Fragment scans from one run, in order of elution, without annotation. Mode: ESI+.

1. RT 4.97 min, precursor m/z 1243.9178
strong (>30%): 355.2638 373.2743
medium (5-30%): 86.0966 337.2526 356.2672 374.2777 426.3223 427.3255
weak (<5%): 70.0655 72.0811 84.0446 84.0810 120.0808 129.1024 159.1174 213.1639 245.1537 319.2420 391.2844

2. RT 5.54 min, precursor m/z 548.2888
strong (>30%): 507.2634 525.2742
medium (5-30%): 443.2480 461.2585 489.2536 526.2780
weak (<5%): 60.0450 84.9598 462.2612 471.2420 508.2636 548.2907

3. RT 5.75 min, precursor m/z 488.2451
strong (>30%): 411.1985 429.2097
medium (5-30%): 409.1841 412.2047 427.1932 430.2129 446.2979 447.2226
weak (<5%): 88.0397 91.9853 203.0677 335.1432 376.8242 407.1683 425.1774 428.2029 441.1733 452.2232

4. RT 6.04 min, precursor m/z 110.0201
strong (>30%): 87.0042
medium (5-30%): 77.9989 88.0043 96.0094
weak (<5%): 72.9374 86.0066 90.9477 97.0096

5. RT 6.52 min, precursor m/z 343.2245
strong (>30%): 105.0336 163.0756 264.2681 343.2253
medium (5-30%): 101.8922 164.0795 184.0741 325.2127 330.9300
weak (<5%): 72.0306

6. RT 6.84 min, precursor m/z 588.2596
strong (>30%): 527.2070
medium (5-30%): 275.9924 468.2185 542.2503
weak (<5%): 68.0632 73.8833 77.9785 125.1299 153.9096 247.9599 250.9593 265.2663 528.2120

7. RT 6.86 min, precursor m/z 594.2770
strong (>30%): 167.9803 465.2359 526.2889
medium (5-30%): 62.9822 466.2376
weak (<5%): 106.1360 185.9922 192.0931 199.8712

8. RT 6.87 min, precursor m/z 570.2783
strong (>30%): 465.2359 483.2470
medium (5-30%): 124.9375 466.2393 570.2791
weak (<5%): 179.1192 288.2270 403.1968

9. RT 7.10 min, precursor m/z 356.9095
strong (>30%): 90.9767 220.9350
medium (5-30%): 288.9214
weak (<5%): 124.9575 158.9641 261.0622 338.3441

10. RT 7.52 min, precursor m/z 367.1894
strong (>30%): 116.9718 173.0110 174.9900 177.0057 189.0061 303.1461 321.1569
medium (5-30%): 90.9768 116.9847 131.0003 143.0001 145.0160 157.0162 158.9956 159.0312 170.9947 181.0513 184.8886 185.0113 187.0269 191.0217 199.0281 203.0215 285.1354 339.1682 344.1732
weak (<5%): 247.1387 346.0564

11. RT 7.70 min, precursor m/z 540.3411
strong (>30%): 167.9795 479.2876 540.3402
medium (5-30%): 64.9779 124.9373 200.9534 239.9291 316.0534 480.2885
weak (<5%): 60.0448 62.9819 88.0391 89.0602 119.9587

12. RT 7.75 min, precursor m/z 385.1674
strong (>30%): 140.9846 143.0003 155.0001 167.0001 169.0168 174.9897 189.0056 211.0260
medium (5-30%): 131.0003 153.9923 157.0159 170.9952 177.0216 181.0162 183.0316 185.0110 186.9899 191.0001 191.0363 193.0163 195.0316 201.0058 205.0165 209.0112 215.0214 237.0425 296.2943 385.1669
